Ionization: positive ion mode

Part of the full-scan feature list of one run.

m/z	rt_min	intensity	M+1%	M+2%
187.965	17.88	3.1e1	-	-
125.961	17.88	9.4e1	-	-
277.865	17.88	8.8e1	-	-
271.886	17.88	6.2e1	-	-
420.787	17.88	3.8e1	-	-
143.043	17.88	3.8e1	-	-
169.979	17.89	1.2e2	-	-
105.964	17.89	6.0e1	-	-
171.993	17.90	1.1e2	-	-
156.971	17.90	8.4e1	-	-
328.887	17.90	6.9e1	-	-
404.796	17.90	4.6e1	-	-
109.022	17.90	4.3e1	-	-
282.907	17.90	3.3e1	-	-
417.812	17.90	3.2e1	-	-
110.521	17.91	7.4e1	-	-
163.994	17.91	5.6e1	-	-
406.785	17.91	4.3e1	-	-
152.998	17.92	5.7e1	-	-
146.978	17.92	4.9e1	-	-
143.047	17.92	3.5e1	-	-
398.767	17.92	3.5e1	-	-
254.858	17.93	8.9e1	-	-
263.864	17.93	7.2e1	-	-
453.783	17.93	5.8e1	-	-
276.896	17.93	5.0e1	-	-
201.000	17.93	4.2e1	-	-
254.861	17.94	7.3e1	-	-
494.813	17.94	5.1e1	-	-
147.971	17.95	1.0e2	-	-
275.888	17.95	9.2e1	-	-
139.994	17.95	4.0e1	-	-
597.646	17.95	3.9e1	-	-
298.886	17.95	3.4e1	-	-
247.945	17.96	7.2e1	-	-
271.889	17.96	5.1e1	-	-
304.892	17.97	8.4e1	-	-
138.998	17.97	5.1e1	-	-
303.887	17.98	1.2e2	-	-
263.868	17.98	5.3e1	-	-
230.881	17.98	3.6e1	-	-
129.960	17.98	3.6e1	-	-
156.974	18.00	6.8e1	-	-
126.967	18.01	4.8e1	-	-
509.717	18.01	4.6e1	-	-
152.996	18.01	3.5e1	-	-
114.968	18.02	1.2e2	-	-
318.793	18.02	6.6e1	18	-
112.961	18.02	5.6e1	-	-
153.000	18.02	3.2e1	-	-
480.725	18.03	6.9e1	-	-
276.897	18.03	6.0e1	-	-
247.942	18.03	5.5e1	-	-
143.962	18.04	8.0e1	-	-
130.010	18.04	4.5e1	-	-
270.888	18.04	3.4e1	-	-
259.889	18.05	1.0e2	-	-
140.959	18.05	4.5e1	-	-
297.885	18.05	6.5e1	-	-
244.871	18.05	4.3e1	-	-
289.885	18.05	4.1e1	-	-
271.885	18.05	3.8e1	-	-
277.867	18.05	3.7e1	-	-
241.886	18.05	3.2e1	-	-
115.968	18.08	8.0e1	-	-
480.717	18.08	4.4e1	-	-
276.895	18.10	4.6e1	-	-
363.793	18.10	9.4e1	-	-
171.994	18.11	4.9e1	-	-
256.890	18.13	3.5e1	-	-
139.965	18.16	7.5e1	-	-
304.887	18.16	3.7e1	-	-
112.960	18.23	3.3e1	-	-
263.864	18.24	4.1e1	-	-
408.786	18.28	4.2e1	-	-
159.968	18.34	5.1e1	-	-
263.870	18.37	3.7e1	-	-
145.932	18.38	4.9e1	-	-
182.977	18.40	6.2e1	-	-
263.866	18.41	3.5e1	-	-
146.940	18.48	3.7e1	-	-
117.937	18.50	4.3e1	-	-
135.948	18.54	4.8e1	15	-
159.971	18.55	4.3e1	-	-
258.882	18.56	5.5e1	-	-
158.006	18.56	3.7e1	-	-
117.936	18.61	4.9e1	-	-
186.958	18.65	4.3e1	-	-
117.934	18.67	4.9e1	-	-
145.929	18.77	4.7e1	-	-
142.962	18.79	3.4e1	-	-
158.000	18.88	3.2e1	-	-
146.940	18.89	5.2e1	-	-
142.960	18.98	3.2e1	-	-
145.930	18.98	4.5e1	-	-
146.937	19.00	4.9e1	-	-
145.933	19.05	5.5e1	-	-
163.940	19.28	3.5e1	-	-
145.932	19.34	4.8e1	-	-
